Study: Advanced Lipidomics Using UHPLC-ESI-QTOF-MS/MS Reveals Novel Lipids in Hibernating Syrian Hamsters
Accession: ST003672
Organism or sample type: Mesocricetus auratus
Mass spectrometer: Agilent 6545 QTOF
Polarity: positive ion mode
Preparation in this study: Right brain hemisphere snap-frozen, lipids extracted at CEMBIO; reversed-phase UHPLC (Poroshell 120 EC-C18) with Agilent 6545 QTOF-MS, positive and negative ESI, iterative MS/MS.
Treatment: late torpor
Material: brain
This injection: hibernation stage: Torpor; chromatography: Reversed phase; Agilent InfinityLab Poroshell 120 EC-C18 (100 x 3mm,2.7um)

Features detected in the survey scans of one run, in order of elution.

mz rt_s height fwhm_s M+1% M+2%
165.055 422 9.0e2 40 - -
153.139 424 3.1e3 256 - -
730.619 426 4.6e3 6 38 15
551.503 426 2.3e3 7 50 -
752.601 426 1.8e3 6 54 -
198.993 426 1.1e3 226 - -
854.541 426 1.1e3 9 59 -
730.538 427 1.7e3 9 - -
806.532 427 1.2e3 8 56 -
510.488 428 2.3e3 11 39 -
492.477 428 1.8e3 11 40 -
532.470 428 1.6e3 8 35 -
885.546 429 1.8e3 9 52 -
468.488 429 1.3e3 29 - -
171.155 429 7.7e2 47 - -
172.097 429 7.7e2 59 - -
603.534 430 4.9e3 9 54 11
907.528 430 9.9e2 9 45 -
445.373 432 1.1e3 11 - -
693.577 433 3.9e3 12 - -
653.581 433 8.3e2 21 - -
759.584 433 7.9e2 4 - -
738.671 434 2.5e3 6 48 -
711.588 434 2.2e3 16 48 -
713.568 434 1.9e3 18 - -
814.606 434 1.2e3 15 77 -
397.305 434 8.1e2 21 - -
945.617 435 4.0e3 4 59 -
672.540 435 2.2e3 11 43 -
802.598 435 2.1e3 7 - -
761.626 435 2.0e3 5 44 -
617.513 435 1.2e3 11 - -
830.622 435 1.1e3 15 48 -
459.325 435 9.7e2 16 - -
828.611 435 7.5e2 15 - -
756.554 436 4.5e3 16 56 -
904.590 436 4.0e3 7 58 28
776.579 436 3.5e3 12 44 22
793.496 436 2.5e3 9 38 -
744.554 436 2.1e3 8 - -
903.651 436 2.0e3 14 37 -
670.564 436 1.5e3 11 51 -
531.407 436 1.2e3 15 - -
848.637 436 1.1e3 15 61 -
770.569 436 8.3e2 12 - -
601.474 436 7.9e2 235 - -
766.559 437 2.6e3 6 59 35
1013.531 437 2.3e3 9 60 -
1119.475 437 2.2e3 7 68 34
973.515 437 2.0e3 8 52 -
749.533 437 1.7e3 7 55 -
742.538 437 1.4e3 11 49 -
238.093 437 1.1e3 100 - -
635.524 437 1.0e3 12 45 -
953.509 437 1.0e3 7 55 -
925.518 437 9.2e2 6 - -
399.356 437 9.1e2 76 - -
716.553 437 8.4e2 26 - -
1016.503 437 8.3e2 6 - -
687.559 437 7.7e2 13 - -
620.468 438 3.2e3 6 49 -
190.941 438 2.3e3 70 - -
396.308 438 2.2e3 19 - -
792.574 438 2.2e3 11 55 40
820.548 438 1.4e3 7 54 -
798.562 438 1.3e3 8 - -
810.529 438 1.0e3 14 54 -
545.460 438 8.8e2 16 - -
268.999 438 8.3e2 19 - -
718.541 438 8.2e2 9 - -
618.515 438 7.8e2 8 - -
728.520 439 5.5e3 9 48 -
383.330 439 4.1e3 9 28 -
381.315 439 2.2e3 11 39 -
878.602 439 1.7e3 10 58 -
812.543 439 1.7e3 13 48 34
410.435 439 1.7e3 27 - -
758.562 439 1.2e3 16 - -
842.531 439 1.1e3 6 78 -
834.527 439 9.2e2 8 - -
856.612 439 8.8e2 8 - -
564.429 439 8.2e2 16 - -
654.572 439 7.8e2 12 - -
784.545 439 7.4e2 22 - -
385.346 440 2.4e3 10 29 -
782.568 440 1.5e3 11 - -
874.652 440 1.1e3 10 67 33
875.499 440 1.1e3 16 48 -
184.073 440 9.0e2 23 - -
714.574 440 8.6e2 19 - -
742.583 441 3.9e3 8 52 23
544.456 441 2.4e3 17 - -
367.335 441 2.1e3 10 34 -
822.563 441 1.5e3 7 55 -
724.571 442 2.8e3 9 - -
651.534 442 2.7e3 11 54 24
880.615 442 1.6e3 8 46 34
686.555 442 1.1e3 13 - -
928.663 442 8.7e2 24 65 -
372.321 442 8.1e2 110 - -
